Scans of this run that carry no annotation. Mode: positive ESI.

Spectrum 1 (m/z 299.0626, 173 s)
299.062 <42> 285.027 <100> 283.049 <54> 268.994 <15> 267.018 <8> 234.961 <10> 227.039 <12> 93.054 <8> 91.057 <9> 73.047 <10>

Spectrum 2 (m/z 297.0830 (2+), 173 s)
299.061 <100> 283.030 <19> 281.050 <9> 266.998 <4> 225.042 <2> 91.057 <3> 73.047 <2>

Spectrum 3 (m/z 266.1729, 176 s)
266.172 <100> 178.377 <1> 151.330 <1> 142.725 <1> 141.535 <2> 101.235 <2> 68.161 <2>

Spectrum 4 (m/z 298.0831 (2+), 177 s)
300.062 <100> 284.030 <19> 282.051 <9> 267.999 <3> 91.057 <3>

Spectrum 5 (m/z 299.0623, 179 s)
299.063 <32> 285.028 <100> 283.049 <46> 268.996 <20> 267.018 <6> 227.040 <7> 217.991 <5> 93.054 <6> 91.057 <11> 73.047 <11>

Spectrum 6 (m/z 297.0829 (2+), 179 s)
299.061 <100> 283.030 <19> 281.050 <9> 266.998 <3> 225.042 <2> 91.057 <3> 73.047 <2>

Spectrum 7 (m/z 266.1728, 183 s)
266.172 <100> 131.895 <1> 121.966 <2> 69.888 <1> 54.065 <1>

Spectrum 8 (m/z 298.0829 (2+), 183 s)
300.062 <100> 284.030 <17> 282.050 <8> 267.999 <3>

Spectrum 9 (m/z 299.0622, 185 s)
299.061 <41> 285.028 <100> 283.047 <51> 268.996 <21> 267.019 <6> 174.854 <5> 106.146 <5> 102.857 <5> 91.057 <9> 73.047 <7>

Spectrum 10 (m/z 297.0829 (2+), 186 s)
299.061 <100> 283.030 <18> 281.050 <9> 266.998 <4> 225.042 <3> 91.057 <3> 73.047 <2>

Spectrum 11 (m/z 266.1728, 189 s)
266.172 <100> 153.036 <2> 66.954 <2> 61.903 <2> 58.971 <2>

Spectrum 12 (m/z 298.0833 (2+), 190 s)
300.062 <100> 284.030 <19> 282.051 <9> 267.998 <4> 91.057 <2> 73.047 <2>

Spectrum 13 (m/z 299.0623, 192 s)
299.062 <41> 285.028 <100> 283.048 <41> 268.997 <16> 267.017 <10> 227.040 <9> 214.932 <6> 189.029 <5> 91.057 <17> 73.047 <13>

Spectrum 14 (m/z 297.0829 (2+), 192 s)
299.061 <100> 283.030 <18> 281.050 <9> 266.998 <3> 225.042 <3> 91.057 <3> 73.047 <2>

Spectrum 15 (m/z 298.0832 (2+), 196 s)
300.062 <100> 284.030 <19> 282.051 <9> 267.999 <3> 226.042 <2> 91.057 <2> 73.047 <2>

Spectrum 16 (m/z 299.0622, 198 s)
299.060 <51> 285.027 <100> 284.030 <6> 283.047 <39> 268.995 <14> 267.016 <8> 227.039 <7> 126.027 <6> 91.057 <13> 73.047 <15>

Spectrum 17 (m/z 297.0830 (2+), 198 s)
299.061 <100> 283.030 <20> 281.050 <9> 266.998 <4> 225.043 <2> 91.057 <3>

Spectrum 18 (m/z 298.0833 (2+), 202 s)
300.062 <100> 284.030 <18> 282.051 <9> 267.999 <4> 91.057 <2>

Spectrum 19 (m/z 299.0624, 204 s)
299.062 <46> 285.027 <100> 283.048 <45> 281.053 <7> 268.997 <12> 267.017 <7> 227.043 <8> 128.954 <7> 91.057 <13> 73.047 <9>

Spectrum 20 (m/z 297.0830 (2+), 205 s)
299.061 <100> 283.030 <21> 281.050 <9> 266.998 <4> 225.042 <3> 91.057 <3> 73.047 <2>

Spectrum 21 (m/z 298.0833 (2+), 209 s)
300.062 <100> 284.030 <20> 282.050 <9> 267.999 <2> 91.057 <3> 73.047 <3>

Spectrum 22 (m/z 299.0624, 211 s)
299.061 <49> 285.027 <100> 284.029 <5> 283.049 <43> 268.995 <17> 267.017 <9> 227.040 <9> 93.054 <4> 91.057 <9> 73.047 <7>

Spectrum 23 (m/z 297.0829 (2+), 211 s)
299.061 <100> 283.030 <19> 281.050 <9> 266.999 <3> 225.042 <3> 91.057 <3> 73.047 <2>

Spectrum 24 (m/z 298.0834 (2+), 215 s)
300.061 <100> 284.031 <18> 282.051 <10> 267.999 <3> 91.057 <2>

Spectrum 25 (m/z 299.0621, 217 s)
299.061 <56> 285.027 <100> 283.049 <49> 268.997 <18> 267.016 <8> 235.060 <6> 234.960 <7> 91.057 <17> 89.022 <6> 73.047 <9>

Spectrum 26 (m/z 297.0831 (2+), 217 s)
299.061 <100> 283.030 <20> 281.050 <9> 266.998 <4> 225.042 <2> 91.057 <3> 73.047 <2>

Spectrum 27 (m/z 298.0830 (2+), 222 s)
300.062 <100> 284.030 <18> 282.051 <8> 267.999 <3>

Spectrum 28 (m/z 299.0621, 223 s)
299.061 <49> 285.027 <100> 283.049 <48> 281.052 <8> 268.996 <16> 267.017 <10> 227.040 <10> 93.122 <5> 91.057 <11> 73.047 <10>

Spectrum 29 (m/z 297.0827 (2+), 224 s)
299.061 <100> 283.030 <20> 281.050 <9> 266.998 <4> 225.042 <2> 91.057 <3> 73.047 <2>

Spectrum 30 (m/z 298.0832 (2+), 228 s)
300.061 <100> 284.030 <18> 282.051 <10> 267.998 <3>

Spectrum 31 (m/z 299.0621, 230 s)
299.062 <47> 285.027 <100> 283.049 <43> 274.998 <5> 268.997 <17> 267.017 <7> 227.039 <8> 128.953 <7> 91.057 <12> 73.047 <6>

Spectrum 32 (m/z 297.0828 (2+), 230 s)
299.061 <100> 283.030 <20> 281.050 <10> 266.998 <4> 225.043 <2> 91.057 <3> 73.047 <3>

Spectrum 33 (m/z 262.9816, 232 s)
260.725 <3> 204.939 <4> 171.788 <3> 164.920 <3> 128.953 <5> 104.992 <100> 91.016 <2>

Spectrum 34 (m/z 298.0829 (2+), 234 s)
300.061 <100> 284.030 <20> 282.051 <10> 267.998 <4> 226.043 <2> 91.057 <3>

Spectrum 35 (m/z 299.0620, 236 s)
299.061 <43> 285.027 <100> 283.049 <49> 268.996 <17> 267.019 <7> 254.109 <6> 227.038 <7> 128.953 <6> 91.057 <6> 73.047 <13>

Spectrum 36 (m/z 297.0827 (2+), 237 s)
299.061 <100> 283.030 <19> 281.050 <9> 266.998 <4> 225.042 <2> 91.057 <3> 73.047 <2>

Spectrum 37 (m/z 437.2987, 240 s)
281.823 <8> 277.313 <7> 266.172 <77> 250.178 <73> 221.807 <7> 210.109 <8> 194.115 <100> 130.904 <6> 82.945 <7>

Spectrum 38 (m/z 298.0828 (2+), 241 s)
300.062 <100> 284.030 <19> 282.051 <10> 267.998 <3> 91.057 <2> 73.047 <2>

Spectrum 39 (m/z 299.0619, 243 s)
299.062 <32> 285.027 <100> 283.049 <47> 268.997 <20> 227.040 <8> 179.141 <5> 91.057 <11> 73.047 <10>

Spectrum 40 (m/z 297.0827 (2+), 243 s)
299.061 <100> 283.030 <19> 281.050 <10> 266.999 <4> 225.043 <3> 91.057 <3> 73.047 <2>

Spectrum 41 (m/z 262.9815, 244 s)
164.921 <5> 128.953 <4> 126.139 <2> 104.992 <100> 80.947 <2> 62.982 <4>

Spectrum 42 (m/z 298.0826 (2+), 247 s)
300.061 <100> 284.030 <19> 282.051 <9> 268.000 <3> 226.042 <2> 91.057 <2>

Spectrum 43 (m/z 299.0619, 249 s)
299.061 <36> 285.027 <100> 284.030 <5> 283.048 <37> 268.996 <17> 267.016 <5> 91.057 <10> 80.948 <4> 73.047 <7> 69.007 <5>

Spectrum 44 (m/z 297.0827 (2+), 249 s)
299.061 <100> 283.030 <18> 281.050 <9> 266.998 <3> 225.042 <2> 91.057 <3> 73.047 <2>

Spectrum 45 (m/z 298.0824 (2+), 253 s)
300.062 <100> 284.030 <18> 282.051 <8> 267.998 <4> 226.042 <2> 91.057 <3>

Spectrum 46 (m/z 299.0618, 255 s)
299.061 <34> 285.028 <100> 283.048 <43> 268.995 <12> 227.040 <13> 164.920 <8> 128.953 <9> 98.984 <7> 91.057 <11> 73.047 <8>

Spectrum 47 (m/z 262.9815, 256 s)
231.233 <3> 164.920 <5> 128.953 <3> 119.085 <3> 104.992 <100> 91.998 <3> 78.899 <3> 74.954 <2> 71.031 <2> 60.077 <2>

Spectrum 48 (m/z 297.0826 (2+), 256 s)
299.061 <100> 283.030 <19> 281.050 <9> 266.998 <3> 225.042 <2> 91.057 <3> 73.047 <2>

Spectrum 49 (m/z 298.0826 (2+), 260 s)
300.062 <100> 284.030 <20> 282.051 <9> 267.999 <2> 91.057 <3>

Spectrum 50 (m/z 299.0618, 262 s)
299.061 <33> 285.028 <100> 283.048 <43> 268.995 <16> 267.016 <5> 227.039 <11> 98.984 <7> 91.057 <13> 75.043 <5> 73.047 <7>

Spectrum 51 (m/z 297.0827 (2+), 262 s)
299.061 <100> 283.030 <21> 281.050 <9> 266.998 <4> 225.043 <2> 91.057 <3> 73.047 <2>

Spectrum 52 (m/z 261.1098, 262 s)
261.110 <100> 159.996 <4> 116.985 <4>

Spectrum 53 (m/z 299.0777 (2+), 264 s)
301.059 <100> 285.028 <18> 283.049 <11> 98.984 <3> 91.057 <3>

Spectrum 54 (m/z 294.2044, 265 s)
294.203 <100> 276.780 <6> 131.013 <5> 102.884 <7> 59.977 <4> 52.907 <4>

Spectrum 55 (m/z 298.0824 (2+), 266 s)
300.062 <100> 284.031 <17> 282.051 <10> 267.999 <3> 91.057 <2>

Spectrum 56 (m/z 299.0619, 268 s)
299.062 <38> 285.027 <100> 283.048 <53> 268.995 <17> 267.016 <8> 227.040 <6> 123.139 <5> 98.984 <8> 91.057 <8> 73.047 <10>

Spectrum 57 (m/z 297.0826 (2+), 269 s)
299.061 <100> 283.030 <20> 281.050 <10> 266.999 <4> 225.042 <2> 91.057 <3> 73.047 <2>

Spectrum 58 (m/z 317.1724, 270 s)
317.169 <13> 299.162 <100> 220.970 <14> 104.992 <12> 62.982 <29>

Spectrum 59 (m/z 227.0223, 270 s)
210.185 <62> 149.132 <79> 135.116 <48> 123.080 <59> 98.984 <55> 95.085 <78> 92.057 <53> 81.070 <71> 69.070 <59> 62.982 <100>

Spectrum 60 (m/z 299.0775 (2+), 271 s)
301.059 <100> 285.027 <19> 283.048 <11> 268.996 <3>

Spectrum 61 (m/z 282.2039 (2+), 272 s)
300.062 <100> 284.030 <23> 282.201 <9> 267.998 <5> 266.021 <3> 250.177 <40>

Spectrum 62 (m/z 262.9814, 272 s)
204.914 <4> 164.921 <5> 142.938 <3> 128.954 <4> 104.992 <100> 68.946 <3> 62.982 <3>

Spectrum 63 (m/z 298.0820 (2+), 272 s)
300.062 <100> 284.031 <18> 282.051 <9> 266.020 <2> 91.057 <3>

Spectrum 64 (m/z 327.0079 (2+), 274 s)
174.992 <11> 98.984 <100>

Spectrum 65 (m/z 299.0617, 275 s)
299.060 <36> 285.028 <100> 283.048 <37> 268.997 <19> 227.039 <12> 206.787 <5> 91.991 <5> 91.057 <17> 86.950 <4> 73.047 <6>

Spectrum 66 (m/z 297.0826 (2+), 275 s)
299.061 <100> 283.030 <20> 281.050 <10> 266.998 <3> 225.042 <2> 91.057 <3> 73.047 <2>

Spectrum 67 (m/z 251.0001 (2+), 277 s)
185.030 <2> 174.992 <4> 98.984 <100>

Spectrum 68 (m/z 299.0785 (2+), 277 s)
301.059 <100> 285.028 <17> 283.049 <8> 268.996 <3> 91.057 <2>

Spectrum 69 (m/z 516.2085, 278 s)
330.369 <75> 205.008 <59> 121.163 <46> 91.998 <100>

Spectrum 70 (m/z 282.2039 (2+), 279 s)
300.062 <100> 284.030 <25> 282.200 <9> 267.999 <5> 250.177 <38>

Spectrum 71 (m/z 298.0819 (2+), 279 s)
300.062 <100> 284.030 <17> 282.051 <9> 267.999 <3> 73.047 <2>

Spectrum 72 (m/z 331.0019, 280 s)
176.989 <6> 174.992 <4> 171.014 <5> 104.992 <2> 98.984 <100>

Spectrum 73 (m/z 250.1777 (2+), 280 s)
250.177 <100> 202.711 <4> 164.920 <6> 71.157 <4> 60.969 <3> 50.553 <3>

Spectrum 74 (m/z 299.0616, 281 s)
299.061 <35> 285.027 <100> 284.031 <7> 283.048 <51> 272.102 <5> 268.996 <9> 267.017 <10> 227.041 <9> 91.057 <18> 73.047 <7>

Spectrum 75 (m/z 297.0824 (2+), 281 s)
299.061 <100> 283.030 <20> 281.050 <10> 266.999 <3> 225.042 <2> 91.057 <3> 73.047 <2>

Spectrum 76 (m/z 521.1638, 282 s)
405.039 <90> 367.668 <100> 206.552 <87> 200.390 <82> 189.285 <92> 153.614 <88> 117.815 <81> 95.486 <91> 64.932 <85> 60.207 <79>

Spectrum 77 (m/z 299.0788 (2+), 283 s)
301.059 <100> 285.028 <20> 283.049 <11> 268.995 <3> 91.057 <3>

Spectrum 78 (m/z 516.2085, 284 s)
206.167 <95> 112.289 <81> 105.749 <83> 90.948 <100> 80.254 <95> 77.499 <77> 55.811 <80> 52.846 <79>

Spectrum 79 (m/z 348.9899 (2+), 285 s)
348.990 <49> 272.981 <47> 257.265 <19> 256.262 <68> 149.023 <34> 101.879 <19> 91.054 <100> 58.772 <15> 58.065 <33> 57.070 <21>

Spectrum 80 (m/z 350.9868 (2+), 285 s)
373.997 <24> 350.987 <100> 316.065 <22> 299.353 <23> 274.978 <39> 246.873 <24> 238.681 <22> 229.321 <25> 212.632 <22> 139.015 <26>

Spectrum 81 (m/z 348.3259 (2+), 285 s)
348.325 <100> 336.228 <3> 313.099 <3> 286.754 <3> 256.262 <22> 239.530 <3> 212.902 <3> 97.273 <3> 91.054 <31> 58.065 <8>

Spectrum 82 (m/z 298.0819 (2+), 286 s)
300.062 <100> 284.031 <20> 282.051 <9> 267.999 <3> 226.043 <2> 91.057 <4> 73.047 <2>

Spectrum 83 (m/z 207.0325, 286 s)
207.032 <100> 189.164 <78> 133.101 <58> 121.101 <40> 119.086 <55> 81.070 <47> 81.034 <41> 66.051 <34> 60.056 <53> 53.986 <29>

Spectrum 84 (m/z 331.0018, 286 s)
239.112 <2> 176.989 <7> 174.992 <4> 171.014 <4> 100.988 <2> 98.984 <100>

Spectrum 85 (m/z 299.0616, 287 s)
299.061 <43> 285.028 <100> 283.049 <45> 268.997 <20> 146.934 <5> 143.823 <6> 106.924 <5> 91.058 <8> 73.047 <9> 63.094 <5>

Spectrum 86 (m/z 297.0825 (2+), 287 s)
299.061 <100> 283.030 <20> 281.050 <9> 266.999 <3> 225.042 <3> 91.057 <3> 73.047 <2>

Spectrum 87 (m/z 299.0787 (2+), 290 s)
301.059 <100> 285.028 <19> 283.048 <8> 268.996 <3> 73.047 <2>

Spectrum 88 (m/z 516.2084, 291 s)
457.262 <29> 401.213 <100> 389.464 <29> 277.867 <24> 272.735 <27> 233.137 <29> 116.093 <26> 73.898 <22>

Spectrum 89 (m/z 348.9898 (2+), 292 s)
348.989 <100> 345.597 <21> 345.519 <20> 272.981 <45> 271.720 <22> 149.023 <58> 139.015 <47> 132.578 <21> 91.054 <31> 57.070 <26>

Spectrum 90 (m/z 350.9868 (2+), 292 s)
350.987 <100> 289.212 <29> 274.978 <33> 265.037 <28> 144.608 <26> 144.359 <30> 143.910 <31> 139.016 <59> 120.862 <28> 56.056 <27>

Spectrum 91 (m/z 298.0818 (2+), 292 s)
300.062 <100> 284.030 <19> 283.029 <2> 282.050 <9> 267.998 <3> 91.057 <2>

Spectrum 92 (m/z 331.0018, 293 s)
239.112 <2> 176.989 <6> 174.992 <4> 171.013 <4> 100.988 <3> 98.984 <100>

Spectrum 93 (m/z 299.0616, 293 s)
299.061 <36> 285.027 <100> 283.048 <52> 268.996 <18> 267.015 <6> 227.039 <7> 214.983 <5> 145.101 <15> 91.057 <10> 73.047 <6>

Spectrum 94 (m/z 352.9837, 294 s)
249.065 <65> 139.015 <100> 117.882 <74> 93.004 <63>

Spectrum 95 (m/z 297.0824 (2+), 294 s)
299.061 <100> 283.030 <19> 281.050 <9> 266.999 <4> 225.043 <3> 91.057 <3> 73.047 <2>

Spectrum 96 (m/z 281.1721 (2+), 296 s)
299.061 <100> 283.030 <24> 281.171 <2> 266.998 <5> 265.019 <2> 91.057 <2>

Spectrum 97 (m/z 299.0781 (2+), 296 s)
301.059 <100> 285.027 <17> 283.048 <10> 268.995 <4> 91.057 <2> 73.047 <2>

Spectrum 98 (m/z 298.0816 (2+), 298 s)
300.062 <100> 284.030 <18> 282.051 <9> 267.999 <3> 91.057 <3>

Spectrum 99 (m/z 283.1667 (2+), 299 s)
301.059 <100> 285.027 <21> 268.995 <5> 171.041 <5> 164.920 <3> 155.046 <7> 153.031 <2> 98.984 <93> 73.065 <2> 57.070 <3>

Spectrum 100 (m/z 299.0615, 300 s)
299.062 <34> 285.028 <100> 283.048 <41> 268.996 <18> 227.043 <8> 225.042 <6> 95.085 <7> 91.057 <15> 88.993 <6> 73.047 <6>

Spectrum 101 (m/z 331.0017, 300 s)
176.989 <7> 174.992 <4> 171.014 <6> 100.988 <3> 98.984 <100>

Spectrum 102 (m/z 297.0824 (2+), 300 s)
299.061 <100> 283.030 <19> 281.050 <10> 266.998 <3> 225.042 <2> 91.057 <3> 73.047 <2>

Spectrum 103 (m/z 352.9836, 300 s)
352.982 <100> 274.976 <88> 128.954 <76> 95.085 <82>

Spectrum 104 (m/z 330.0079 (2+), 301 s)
176.989 <3> 175.995 <3> 174.992 <5> 98.984 <100>

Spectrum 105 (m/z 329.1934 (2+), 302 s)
176.989 <4> 174.992 <8> 98.984 <100>

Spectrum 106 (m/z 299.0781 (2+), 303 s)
301.059 <100> 285.028 <15> 283.048 <10> 268.996 <3>

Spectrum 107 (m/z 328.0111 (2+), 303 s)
174.992 <8> 98.984 <100>

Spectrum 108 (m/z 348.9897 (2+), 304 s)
355.095 <19> 348.990 <100> 272.982 <88> 215.025 <18> 168.835 <17> 149.023 <43> 144.309 <17> 139.015 <25> 80.318 <18> 57.070 <18>

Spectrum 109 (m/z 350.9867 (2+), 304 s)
350.985 <100> 274.978 <74> 272.981 <29> 258.286 <27> 139.016 <41> 125.323 <27> 114.107 <25> 109.101 <24> 89.013 <28> 56.263 <24>

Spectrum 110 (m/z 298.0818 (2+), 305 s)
300.061 <100> 284.030 <18> 282.051 <10> 267.998 <3> 266.018 <2> 73.047 <2>

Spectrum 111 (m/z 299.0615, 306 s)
299.061 <36> 285.028 <100> 283.048 <50> 268.996 <16> 227.040 <12> 172.993 <14> 156.999 <9> 128.953 <11> 91.057 <10> 73.047 <9>

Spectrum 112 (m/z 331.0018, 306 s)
239.112 <2> 176.989 <7> 174.992 <4> 171.014 <10> 153.003 <2> 100.988 <3> 98.984 <100>

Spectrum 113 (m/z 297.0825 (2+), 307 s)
299.061 <100> 283.030 <19> 281.050 <10> 266.998 <4> 225.042 <3> 91.057 <3> 73.047 <3>

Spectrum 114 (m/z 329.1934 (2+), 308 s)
176.989 <3> 174.992 <7> 98.984 <100>

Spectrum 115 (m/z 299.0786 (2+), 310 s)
301.059 <100> 285.027 <17> 283.048 <8> 172.994 <2> 91.057 <2>

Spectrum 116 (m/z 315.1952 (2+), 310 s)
315.194 <5> 187.112 <8> 149.060 <100> 105.033 <17>

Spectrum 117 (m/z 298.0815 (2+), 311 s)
300.062 <100> 284.031 <18> 283.030 <2> 282.050 <9> 268.000 <3> 226.042 <2> 91.057 <3>

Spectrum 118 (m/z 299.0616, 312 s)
299.061 <36> 285.027 <100> 283.048 <44> 281.048 <7> 268.993 <12> 267.019 <7> 227.040 <10> 156.998 <9> 91.057 <15> 73.047 <10>

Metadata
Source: Homo sapiens
Instrument: Thermo Q Exactive Orbitrap
Preparation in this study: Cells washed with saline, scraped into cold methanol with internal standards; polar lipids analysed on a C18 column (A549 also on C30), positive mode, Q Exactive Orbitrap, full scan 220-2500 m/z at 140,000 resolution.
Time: 24 hours
Strain: A549
Material: lung cancer cells
Genotype: wild type
Method: reversed phase C18, positive mode
Dataset: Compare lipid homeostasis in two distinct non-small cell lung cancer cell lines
